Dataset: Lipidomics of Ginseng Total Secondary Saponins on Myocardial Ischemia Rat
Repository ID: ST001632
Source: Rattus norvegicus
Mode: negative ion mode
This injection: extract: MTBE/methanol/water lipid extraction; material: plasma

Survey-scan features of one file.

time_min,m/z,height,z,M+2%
7.99,1035.512,7.3e3,-,-
7.99,540.087,3.6e3,2,-
7.99,540.073,3.5e3,2,-
7.99,540.058,2.9e3,-,-
8.00,517.840,1.0e4,2,-
8.00,1035.942,5.2e3,-,-
8.00,540.034,4.5e3,-,-
8.00,539.836,3.8e3,3,-
8.00,540.618,2.6e3,-,-
8.02,586.325,7.5e3,-,-
8.02,1035.882,5.5e3,-,-
8.02,540.090,5.3e3,3,-
8.02,1035.407,4.7e3,3,-
8.02,554.347,4.4e3,-,-
8.02,540.106,4.2e3,3,-
8.02,1035.287,4.0e3,2,-
8.02,540.632,3.6e3,-,-
8.02,540.642,3.2e3,-,-
8.02,540.719,3.2e3,-,-
8.02,540.576,2.7e3,-,-
8.03,584.357,9.1e3,-,-
8.03,541.344,7.2e3,-,-
8.03,1036.749,5.3e3,-,-
8.03,1035.349,3.4e3,2,-
8.05,579.342,7.1e3,-,-
8.05,1036.802,5.6e3,-,-
8.05,541.493,4.0e3,-,-
8.05,540.593,2.9e3,-,-
8.06,1025.635,1.3e4,-,-
8.06,540.664,3.7e3,-,-
8.08,676.305,8.7e3,-,-
8.08,624.292,8.5e3,-,-
8.08,592.292,6.7e3,-,-
8.09,598.290,3.8e3,-,-
8.11,1015.599,1.4e4,-,-
8.11,827.562,9.8e3,-,-
8.11,791.490,6.2e3,-,-
8.13,666.059,1.3e4,-,-
8.13,1019.436,4.5e3,-,-
8.14,1054.637,1.4e4,-,-
8.14,640.347,1.0e4,-,-
8.14,540.198,4.2e3,3,-
8.16,572.284,1.2e4,-,-
8.16,502.311,7.0e3,-,-
8.19,645.263,7.0e3,-,-
8.19,627.409,4.8e3,-,-
8.21,594.266,8.3e3,-,-
8.22,855.584,4.6e3,-,-
8.24,1098.627,1.2e4,1,-
8.24,1103.692,8.8e3,1,-
8.26,612.352,9.1e3,-,-
8.26,650.308,7.6e3,-,-
8.26,829.559,2.7e3,-,-
8.26,566.108,2.4e3,3,-
8.26,566.064,2.2e3,2,-
8.26,566.661,1.9e3,-,-
8.27,618.309,5.6e3,-,-
8.27,764.293,5.1e3,-,-
8.27,566.124,2.8e3,3,-
8.27,566.117,2.3e3,2,-
8.27,566.630,2.1e3,-,-
8.27,566.054,1.7e3,-,-
8.27,565.995,1.6e3,-,-
8.27,566.599,1.6e3,-,-
8.27,565.874,1.4e3,-,-
8.29,702.322,1.2e4,-,-
8.29,651.324,8.5e3,-,-
8.29,820.551,8.2e3,-,-
8.29,567.367,5.7e3,-,-
8.29,567.371,5.5e3,-,-
8.29,584.358,4.9e3,-,-
8.29,566.650,2.3e3,-,-
8.29,565.981,2.0e3,-,-
8.29,566.740,1.8e3,-,-
8.29,566.655,1.7e3,-,-
8.29,566.606,1.6e3,3,-
8.31,506.326,7.0e3,-,-
8.31,558.315,6.5e3,-,-
8.31,566.415,6.2e3,1,-
8.31,624.305,5.6e3,1,-
8.31,680.327,4.0e3,-,-
8.31,651.311,1.6e3,-,-
8.33,567.332,8.7e3,1,-
8.33,1075.698,6.6e3,1,-
8.33,746.410,6.3e3,-,-
8.33,828.555,5.4e3,-,-
8.33,600.390,2.5e3,-,-
8.33,566.185,2.4e3,-,-
8.33,566.096,1.8e3,-,-
8.33,566.637,1.5e3,-,-
8.34,715.471,9.7e3,-,-
8.34,860.549,8.3e3,1,-
8.34,990.643,5.9e3,-,-
8.34,610.373,4.4e3,-,-
8.34,792.495,3.3e3,-,-
8.34,566.609,1.3e3,-,-
8.34,478.250,1.3e3,-,-
8.36,543.342,5.0e3,-,-
8.38,988.591,9.4e3,-,-
8.38,614.269,7.0e3,-,-
8.38,563.272,6.0e3,-,-
8.38,1045.686,3.5e3,-,-
8.40,818.502,9.7e3,1,-
8.40,957.633,9.0e3,-,-
8.40,541.290,7.9e3,-,-
8.40,608.252,7.9e3,-,-
8.40,658.357,5.4e3,-,-
8.40,1067.631,5.1e3,1,-
8.40,478.268,1.1e3,-,-
8.41,592.323,7.9e3,-,-
8.41,599.320,7.1e3,-,-
8.41,987.644,6.0e3,1,-
8.41,979.579,5.5e3,1,-
8.43,684.349,3.8e3,-,-
8.43,528.359,1.7e3,-,-
8.49,554.286,1.2e3,-,-
8.52,436.284,4.3e3,-,-
8.54,1063.697,7.8e3,1,-
8.54,684.304,5.7e3,-,-
8.54,690.321,5.0e3,-,-
8.54,639.325,3.4e3,-,-
8.54,638.308,3.1e3,-,-
8.54,612.305,2.9e3,-,-
8.54,734.410,2.3e3,-,-
8.54,836.566,1.4e3,-,-
8.60,582.334,3.1e3,-,-
8.61,682.326,2.9e3,-,-
8.63,667.308,5.7e3,-,-
8.63,592.392,9.8e2,-,-
8.65,569.358,7.9e3,-,-
8.65,855.583,1.4e3,-,-
8.67,550.353,1.1e4,1,-
8.67,676.345,2.9e3,-,-
8.67,565.335,1.5e3,-,-
8.69,653.302,8.8e3,-,-
8.69,485.283,3.5e3,-,-
8.69,642.378,2.7e3,-,-
8.71,586.329,3.8e3,-,-
8.72,664.345,9.6e3,1,-
8.72,613.347,4.5e3,-,-
8.78,462.300,2.5e3,-,-
8.80,583.256,3.6e3,-,-
8.80,838.595,2.2e3,-,-
8.82,742.500,3.3e3,-,-
8.82,904.576,2.4e3,-,-
8.82,568.654,1.3e3,-,-
8.83,826.559,1.2e4,1,27
8.83,653.340,1.1e4,1,-
8.83,949.673,3.2e3,-,-
8.83,642.378,1.9e3,-,-
8.83,568.083,1.4e3,-,-
8.83,568.045,1.4e3,-,-
8.83,610.365,1.2e3,-,-
8.85,559.337,9.3e3,-,-
8.85,1108.719,7.9e3,1,-
8.85,568.300,7.5e3,-,-
8.85,614.368,6.8e3,-,-
8.85,568.281,5.5e3,1,-
8.85,568.453,4.6e3,1,-
8.85,569.386,4.1e3,-,-
8.85,569.328,3.6e3,-,-
8.85,627.325,3.1e3,-,-
8.85,569.414,2.3e3,-,-
8.85,570.348,2.0e3,-,-
8.85,568.690,1.6e3,2,-
8.85,569.111,1.4e3,3,-
8.85,568.881,1.3e3,-,-
8.87,766.308,4.7e3,-,-
8.87,612.389,4.6e3,-,-
8.87,545.864,3.0e3,-,-
8.87,636.324,2.6e3,-,-
8.87,862.564,2.2e3,-,-
8.87,568.596,1.9e3,-,-
8.87,568.103,1.5e3,-,-
8.87,569.159,1.5e3,-,-
8.87,568.786,1.4e3,2,-
8.87,568.916,1.3e3,3,-
8.87,567.995,1.2e3,-,-
8.87,567.884,1.2e3,-,-
8.87,568.758,1.2e3,-,-
8.89,791.491,6.3e3,-,-
8.89,749.429,3.5e3,-,-
8.89,694.308,2.5e3,-,-
8.89,855.584,1.9e3,-,-
8.89,569.426,1.7e3,-,-
8.89,567.839,1.3e3,-,-
8.89,568.947,1.2e3,2,-
8.89,567.821,1.1e3,-,-
8.90,741.497,1.3e4,-,-
8.90,508.341,1.1e4,-,-
8.90,578.383,6.9e3,-,-
8.92,642.363,4.4e3,-,-
8.92,838.594,1.6e3,-,-
8.96,480.303,3.0e3,-,-
9.00,1003.676,1.4e4,-,-
9.00,627.409,3.5e3,-,-
9.00,721.327,2.9e3,-,-
9.03,1081.699,1.2e4,-,-
9.03,748.426,1.1e4,1,-
9.03,607.373,6.8e3,-,-
9.03,568.651,4.7e3,-,-
9.03,567.910,3.7e3,-,-
9.04,569.377,1.2e4,-,-
9.04,1091.639,1.2e4,1,-
9.04,682.343,6.4e3,-,-
9.04,568.136,6.1e3,1,-
9.04,569.284,4.5e3,-,-
9.04,568.090,4.3e3,-,-
9.04,569.502,4.3e3,-,-
9.04,568.709,4.2e3,3,-
9.04,1091.931,3.7e3,-,-
9.04,568.046,3.5e3,-,-
9.04,568.997,3.2e3,-,-
9.06,545.873,8.9e3,-,-
9.06,568.055,7.8e3,2,-
9.06,568.683,6.6e3,2,-
9.06,568.604,6.2e3,3,-
9.06,568.656,5.9e3,2,-
9.06,568.688,5.7e3,3,-
9.06,1092.824,5.7e3,-,-
9.06,568.075,5.3e3,-,-
9.06,568.788,5.2e3,2,-
9.06,568.034,5.0e3,-,-
9.06,568.613,4.8e3,-,-
9.06,568.647,4.4e3,3,-
9.06,568.755,4.3e3,2,-
9.06,568.121,4.3e3,-,-
9.06,567.966,4.3e3,-,-
9.06,568.010,4.2e3,-,-
9.06,568.042,4.1e3,-,-
9.06,568.714,4.0e3,2,-
9.06,561.334,3.9e3,-,-
9.06,568.098,3.8e3,-,-
9.06,567.981,3.5e3,-,-
9.06,568.726,3.4e3,2,-
9.06,568.763,3.0e3,2,-
9.06,567.662,2.9e3,-,-
9.08,638.356,1.0e4,-,-
9.08,568.671,7.7e3,2,-
9.08,568.125,7.5e3,3,-
9.08,582.377,6.1e3,-,-
9.08,568.114,5.9e3,2,-
9.08,568.628,5.8e3,2,-
9.08,568.601,5.6e3,3,-
9.08,568.063,5.1e3,2,-
9.08,568.051,5.1e3,-,-
9.08,568.747,4.7e3,2,-
9.08,569.265,4.6e3,-,-
9.08,1091.442,4.5e3,3,-
9.08,567.754,4.1e3,3,-
9.08,568.705,3.9e3,3,-
9.08,567.792,3.8e3,3,-
9.08,567.863,3.2e3,-,-
9.09,568.277,1.5e4,1,-
9.09,568.472,1.3e4,1,-
9.09,568.265,1.2e4,3,-
9.09,652.323,1.1e4,-,-
9.09,568.226,1.1e4,3,-
9.09,568.194,1.0e4,3,-
9.09,568.238,1.0e4,3,-
9.09,620.324,1.0e4,-,-
9.09,568.102,8.5e3,2,-
9.09,568.507,8.4e3,-,-
9.09,568.165,7.9e3,3,-
9.09,568.153,7.5e3,3,-
9.09,1091.512,7.4e3,3,-
9.09,568.202,6.9e3,3,-
9.09,1092.594,6.8e3,-,-
9.09,568.633,5.5e3,2,-
9.09,568.642,5.5e3,3,-
9.09,568.110,5.4e3,2,-
9.09,567.848,5.3e3,3,-
9.09,568.118,4.9e3,2,-
9.09,568.017,4.9e3,-,-
9.09,568.698,4.9e3,3,-
9.09,568.731,4.9e3,2,-
9.09,568.070,4.7e3,-,-
9.09,1091.484,4.7e3,-,-
9.09,568.660,4.6e3,2,-
9.09,568.722,4.5e3,2,-
9.09,568.741,4.4e3,-,-
9.09,569.272,3.9e3,-,-
9.09,567.689,3.8e3,3,-
9.09,568.086,3.5e3,-,-
9.09,567.892,3.5e3,-,-
9.09,567.897,3.2e3,-,-
9.11,568.145,7.4e3,3,-
9.11,568.594,6.6e3,-,-
9.11,568.079,6.4e3,2,-
9.11,568.694,3.9e3,2,-
9.15,610.213,1.3e4,3,-
9.15,611.324,1.3e4,-,-
9.15,611.315,1.2e4,-,-
9.15,610.166,9.8e3,3,-
9.15,610.161,8.9e3,2,-
9.15,611.280,8.6e3,-,-
9.15,611.252,6.2e3,-,-
9.17,610.173,9.4e3,3,-
9.17,610.789,8.5e3,2,-
9.17,610.148,8.1e3,2,-
9.17,610.055,7.8e3,-,-
9.17,610.005,7.5e3,-,-
9.17,610.730,6.6e3,-,-
9.17,610.691,5.9e3,2,-
9.17,610.710,5.2e3,2,-
9.17,610.824,5.0e3,-,-
9.19,610.530,1.5e4,2,-
9.19,1175.644,1.5e4,-,-
9.19,610.241,1.4e4,3,-
9.19,654.399,1.2e4,-,-
9.19,611.240,9.3e3,-,-
9.19,610.140,8.8e3,2,-
9.19,610.076,8.5e3,2,-
9.19,610.681,7.7e3,2,-
9.19,609.985,6.9e3,-,-
9.19,610.100,6.8e3,-,-
9.19,656.350,5.3e3,-,-
9.19,1175.562,5.2e3,-,-
9.19,609.957,4.7e3,-,-
9.20,610.613,1.0e4,-,-
9.20,656.365,9.0e3,-,-
9.20,611.265,7.6e3,-,-
9.20,611.259,7.3e3,-,-
9.20,610.131,6.6e3,2,-
9.20,609.940,6.4e3,-,-
9.20,1175.794,6.4e3,-,-
9.20,609.853,6.3e3,3,-
9.20,609.971,6.2e3,-,-
9.20,611.213,6.2e3,-,-
9.20,1175.607,6.1e3,-,-
9.20,610.965,4.5e3,3,-
9.22,610.121,1.0e4,2,-
9.22,609.999,9.9e3,1,-
9.22,610.666,8.9e3,3,-
9.22,610.672,8.8e3,-,-
9.22,610.739,8.4e3,2,-
9.22,610.145,8.0e3,2,-
9.22,611.196,7.3e3,-,-
9.22,610.105,6.9e3,2,-
9.22,610.720,6.2e3,2,-
9.22,609.892,5.6e3,-,-
9.22,609.868,5.6e3,-,-
9.22,612.192,5.2e3,-,-
9.23,610.704,1.0e4,3,-
9.23,610.067,9.1e3,-,-
9.23,610.127,8.3e3,2,-
9.23,610.014,7.7e3,-,-
9.23,610.766,7.5e3,2,-
9.23,610.715,7.2e3,2,-
9.23,610.749,7.0e3,2,-
9.23,609.813,5.9e3,3,-
9.23,610.041,5.7e3,-,-
9.23,610.026,5.5e3,-,-
9.23,610.023,5.1e3,-,-
9.23,609.652,4.6e3,3,-
9.23,609.841,4.5e3,-,-
9.25,614.384,1.2e4,-,-
9.25,610.618,9.7e3,-,-
9.25,610.114,8.7e3,2,-
9.25,588.376,8.5e3,-,-
9.25,610.135,8.2e3,2,-
9.25,610.757,7.9e3,-,-
9.25,610.684,7.6e3,3,-
9.25,610.095,7.3e3,2,-
9.25,610.695,6.9e3,3,-
9.25,610.676,6.7e3,3,-
9.25,610.745,6.0e3,2,-
9.25,609.916,5.9e3,-,-
9.25,609.905,5.7e3,-,-
9.25,609.622,4.9e3,3,-
9.26,610.203,1.2e4,3,-
9.26,610.794,7.0e3,-,-
9.26,610.806,6.2e3,-,-
9.26,611.199,5.8e3,-,-
9.26,610.779,5.3e3,-,-
9.26,610.091,5.0e3,-,-
9.26,1176.934,3.4e3,-,-
9.29,694.334,1.3e4,-,-
9.31,609.929,4.2e3,-,-
9.31,609.744,3.1e3,-,-
9.32,611.389,1.5e4,-,-
9.32,611.416,1.2e4,-,-
9.32,610.519,9.4e3,-,-
9.32,611.416,9.3e3,-,-
9.32,611.426,8.3e3,-,-
9.32,610.597,7.7e3,-,-
9.32,611.431,7.3e3,-,-
9.32,610.655,6.4e3,-,-
9.32,610.639,5.9e3,2,-
9.32,610.767,4.3e3,-,-
9.32,610.030,3.7e3,-,-
9.32,610.847,3.6e3,-,-
9.34,662.335,7.7e3,-,-
9.34,609.900,3.8e3,-,-
9.34,655.403,3.8e3,-,-
9.34,609.971,3.7e3,-,-
9.34,609.921,3.1e3,-,-
9.36,790.437,1.5e4,-,-
9.36,706.361,4.7e3,-,-
9.36,1135.742,2.4e3,-,-
